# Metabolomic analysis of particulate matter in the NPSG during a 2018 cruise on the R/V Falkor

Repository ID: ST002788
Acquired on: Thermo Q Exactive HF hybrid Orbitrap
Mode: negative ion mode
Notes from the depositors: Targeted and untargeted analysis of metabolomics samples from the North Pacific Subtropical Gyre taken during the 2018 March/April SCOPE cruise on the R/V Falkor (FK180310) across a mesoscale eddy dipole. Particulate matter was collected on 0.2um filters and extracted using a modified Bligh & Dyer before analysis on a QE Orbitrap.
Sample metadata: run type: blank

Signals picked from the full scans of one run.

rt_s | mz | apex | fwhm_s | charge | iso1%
410 | 105.045 | 5.1e5 | 11 | - | -
410 | 136.051 | 5.1e5 | 4 | - | -
410 | 121.051 | 4.5e5 | 11 | - | -
410 | 68.013 | 4.5e5 | 8 | - | -
410 | 163.062 | 4.0e5 | 8 | - | -
410 | 150.066 | 4.0e5 | 11 | - | -
410 | 133.051 | 2.8e5 | 29 | - | -
410 | 147.067 | 2.7e5 | 24 | - | -
410 | 227.340 | 2.1e5 | 25 | - | -
410 | 144.056 | 2.0e5 | 9 | - | -
410 | 149.046 | 1.7e5 | 16 | - | -
410 | 121.040 | 1.5e5 | 12 | - | -
410 | 90.009 | 1.1e5 | 16 | - | -
410 | 202.073 | 9.0e4 | 9 | - | -
411 | 102.055 | 9.7e4 | 15 | - | -
412 | 60.870 | 5.2e5 | 18 | - | -
412 | 60.957 | 2.3e5 | 12 | - | -
413 | 111.055 | 2.4e5 | 8 | - | -
413 | 99.019 | 1.9e5 | 9 | - | -
413 | 93.008 | 1.4e5 | 9 | - | -
413 | 146.035 | 1.3e5 | 8 | - | -
413 | 137.035 | 1.2e5 | 11 | - | -
413 | 191.093 | 1.0e5 | 10 | - | -
413 | 241.108 | 8.8e4 | 4 | - | -
414 | 271.119 | 1.0e5 | 17 | - | -
415 | 61.017 | 1.8e5 | 24 | - | -
415 | 180.957 | 1.0e5 | 16 | - | -
416 | 61.001 | 6.6e5 | 13 | - | -
416 | 256.947 | 1.4e5 | 38 | - | -
416 | 335.172 | 1.2e5 | 28 | - | -
417 | 61.036 | 1.8e5 | 35 | - | -
418 | 60.978 | 1.2e5 | 5 | - | -
418 | 210.059 | 1.2e5 | 5 | - | -
419 | 61.006 | 9.7e4 | 6 | - | -
420 | 146.024 | 9.1e4 | 11 | - | -
422 | 61.009 | 1.4e5 | 16 | - | -
422 | 227.129 | 1.0e5 | 9 | - | -
423 | 128.034 | 5.1e5 | 36 | - | -
423 | 560.876 | 1.6e5 | 56 | - | -
424 | 60.870 | 5.8e5 | 14 | - | -
424 | 227.342 | 1.7e5 | 12 | - | -
424 | 60.974 | 1.4e5 | 25 | - | -
425 | 257.103 | 1.2e5 | 28 | - | -
426 | 151.062 | 1.8e5 | 21 | - | -
426 | 61.006 | 1.4e5 | 7 | - | -
427 | 126.997 | 7.8e5 | 22 | - | -
427 | 61.027 | 2.8e5 | 25 | - | -
428 | 130.040 | 8.1e5 | 5 | - | -
428 | 123.055 | 8.0e5 | 5 | - | -
428 | 121.051 | 7.3e5 | 6 | - | -
428 | 65.997 | 7.2e5 | 6 | - | -
428 | 163.062 | 7.1e5 | 6 | - | -
428 | 120.056 | 7.1e5 | 5 | - | -
428 | 105.045 | 6.2e5 | 5 | - | -
428 | 157.051 | 6.2e5 | 7 | - | -
428 | 150.066 | 6.2e5 | 9 | - | -
428 | 81.045 | 6.1e5 | 5 | - | -
428 | 159.066 | 5.8e5 | 4 | - | -
428 | 171.067 | 5.8e5 | 5 | - | -
428 | 118.040 | 5.5e5 | 5 | - | -
428 | 133.051 | 5.4e5 | 6 | - | -
428 | 162.066 | 5.4e5 | 7 | - | -
428 | 108.019 | 5.1e5 | 6 | - | -
428 | 147.067 | 5.0e5 | 5 | - | -
428 | 175.062 | 5.0e5 | 6 | - | -
428 | 107.024 | 4.7e5 | 7 | - | -
428 | 110.035 | 4.6e5 | 5 | - | -
428 | 111.055 | 4.5e5 | 6 | - | -
428 | 186.078 | 4.4e5 | 8 | - | -
428 | 177.077 | 4.0e5 | 13 | - | -
428 | 124.051 | 3.7e5 | 16 | - | -
428 | 173.082 | 3.3e5 | 5 | - | -
428 | 138.066 | 3.3e5 | 10 | - | -
428 | 189.077 | 3.1e5 | 8 | - | -
428 | 125.035 | 3.0e5 | 6 | - | -
428 | 114.019 | 2.6e5 | 7 | - | -
428 | 161.046 | 2.5e5 | 7 | - | -
428 | 97.040 | 2.4e5 | 7 | - | -
428 | 187.062 | 2.2e5 | 16 | - | -
428 | 100.039 | 1.4e5 | 16 | - | -
430 | 61.114 | 6.1e5 | 15 | - | -
430 | 273.098 | 1.0e5 | 6 | - | -
430 | 180.957 | 9.8e4 | 7 | - | -
432 | 124.990 | 3.2e5 | 22 | - | -
432 | 102.055 | 1.1e5 | 5 | - | -
434 | 171.102 | 9.1e4 | 14 | - | -
435 | 60.870 | 5.2e5 | 8 | - | -
436 | 86.024 | 2.6e5 | 10 | - | -
436 | 213.073 | 1.2e5 | 16 | - | -
436 | 105.935 | 9.5e4 | 26 | - | -
436 | 145.051 | 7.4e5 | 8 | - | -
436 | 121.028 | 1.5e5 | 82 | - | -
437 | 163.062 | 4.7e5 | 7 | - | -
437 | 134.035 | 4.4e5 | 5 | - | -
437 | 122.035 | 4.3e5 | 5 | - | -
437 | 121.040 | 1.7e5 | 5 | - | -
437 | 146.035 | 1.7e5 | 6 | - | -
437 | 160.051 | 1.5e5 | 5 | - | -
437 | 111.019 | 1.4e5 | 35 | - | -
437 | 190.073 | 1.2e5 | 7 | - | -
437 | 61.010 | 1.2e5 | 7 | - | -
437 | 74.024 | 1.2e5 | 5 | - | -
437 | 191.093 | 1.1e5 | 15 | - | -
437 | 102.055 | 1.1e5 | 29 | - | -
438 | 84.008 | 1.4e5 | 57 | - | -
440 | 65.013 | 6.7e5 | 5 | - | -
440 | 92.024 | 6.0e5 | 8 | - | -
440 | 66.009 | 3.9e5 | 6 | - | -
440 | 61.009 | 1.9e5 | 25 | - | -
440 | 129.091 | 1.6e5 | 11 | - | -
440 | 114.019 | 1.5e5 | 15 | - | -
440 | 137.035 | 1.4e5 | 9 | - | -
440 | 110.043 | 1.3e5 | 7 | - | -
440 | 116.024 | 1.2e5 | 7 | - | -
440 | 171.138 | 1.2e5 | 27 | - | -
440 | 96.008 | 1.1e5 | 6 | - | -
441 | 61.027 | 2.7e5 | 33 | - | -
441 | 103.039 | 9.7e4 | 25 | - | -
444 | 158.007 | 1.1e5 | 28 | - | -
446 | 153.039 | 7.9e5 | 15 | - | -
446 | 61.009 | 1.2e5 | 4 | - | -
446 | 210.059 | 1.2e5 | 27 | - | -
447 | 60.974 | 1.3e5 | 26 | - | -
448 | 114.935 | 3.3e5 | 36 | - | -
450 | 60.978 | 1.5e5 | 29 | - | -
450 | 206.952 | 1.4e5 | 69 | - | -
450 | 97.040 | 1.3e5 | 6 | - | -
451 | 61.017 | 1.8e5 | 24 | - | -
451 | 214.080 | 1.4e5 | 56 | - | -
452 | 60.869 | 5.4e5 | 6 | - | -
453 | 190.974 | 4.4e5 | 67 | - | -
453 | 61.998 | 1.6e5 | 8 | - | -
453 | 263.114 | 1.5e5 | 140 | - | -
457 | 131.035 | 4.5e5 | 5 | - | -
457 | 130.040 | 4.4e5 | 8 | - | -
457 | 118.040 | 4.1e5 | 4 | - | -
457 | 60.870 | 3.8e5 | 5 | - | -
457 | 114.935 | 3.0e5 | 86 | - | -
457 | 171.102 | 1.6e5 | 20 | - | -
457 | 162.066 | 1.4e5 | 14 | - | -
457 | 93.008 | 1.1e5 | 13 | - | -
457 | 116.024 | 1.1e5 | 7 | - | -
457 | 275.114 | 9.6e4 | 9 | - | -
457 | 171.067 | 3.6e5 | 5 | - | -
457 | 121.051 | 3.1e5 | 6 | - | -
457 | 144.056 | 1.9e5 | 5 | - | -
457 | 61.009 | 1.4e5 | 14 | - | -
458 | 105.935 | 2.1e5 | 13 | - | -
458 | 165.019 | 1.9e5 | 11 | - | -
458 | 129.018 | 1.9e5 | 59 | - | -
458 | 347.172 | 1.2e5 | 16 | - | -
458 | 80.011 | 1.1e5 | 10 | - | -
459 | 173.045 | 3.2e5 | 132 | - | -
459 | 60.974 | 1.8e5 | 27 | - | -
460 | 138.019 | 9.3e4 | 10 | - | -
461 | 61.027 | 2.4e5 | 12 | - | -
461 | 103.998 | 9.4e4 | 8 | - | -
463 | 157.015 | 1.6e5 | 10 | - | -
465 | 60.957 | 1.8e5 | 5 | - | -
465 | 61.010 | 1.0e5 | 10 | - | -
465 | 103.039 | 1.0e5 | 16 | - | -
466 | 60.870 | 5.5e5 | 12 | - | -
466 | 137.035 | 1.0e5 | 10 | - | -
467 | 61.017 | 2.0e5 | 5 | - | -
467 | 123.901 | 1.6e5 | 45 | - | -
467 | 145.051 | 7.0e5 | 4 | - | -
467 | 65.013 | 3.5e5 | 10 | - | -
467 | 68.013 | 3.3e5 | 12 | - | -
467 | 124.051 | 2.2e5 | 14 | - | -
467 | 111.055 | 1.8e5 | 11 | - | -
467 | 121.040 | 1.2e5 | 17 | - | -
467 | 271.119 | 9.2e4 | 8 | - | -
468 | 151.039 | 9.2e4 | 13 | - | -
470 | 256.947 | 1.5e5 | 65 | - | -
470 | 291.145 | 1.2e5 | 14 | - | -
470 | 275.114 | 1.1e5 | 17 | - | -
472 | 97.065 | 1.1e5 | 29 | - | -
474 | 192.972 | 2.4e5 | 36 | - | -
475 | 217.108 | 1.2e5 | 21 | - | -
476 | 60.870 | 6.0e5 | 11 | - | -
476 | 80.964 | 3.1e5 | 29 | - | -
476 | 191.975 | 2.1e5 | 46 | - | -
477 | 60.974 | 1.6e5 | 27 | - | -
477 | 124.121 | 1.5e5 | 19 | - | -
477 | 108.055 | 1.1e5 | 5 | - | -
477 | 160.051 | 1.1e5 | 5 | - | -
477 | 103.998 | 9.3e4 | 13 | - | -
478 | 131.035 | 4.2e5 | 6 | - | -
478 | 118.040 | 4.2e5 | 6 | - | -
478 | 157.051 | 3.3e5 | 5 | - | -
478 | 150.066 | 2.6e5 | 8 | - | -
478 | 133.051 | 2.3e5 | 8 | - | -
478 | 172.062 | 1.5e5 | 12 | - | -
478 | 215.074 | 1.4e5 | 44 | - | -
479 | 105.045 | 4.3e5 | 12 | - | -
479 | 121.051 | 3.9e5 | 7 | - | -
479 | 130.040 | 3.4e5 | 7 | - | -
479 | 134.960 | 2.0e5 | 53 | - | -
481 | 60.979 | 1.7e5 | 37 | - | -
481 | 61.005 | 1.1e5 | 12 | - | -
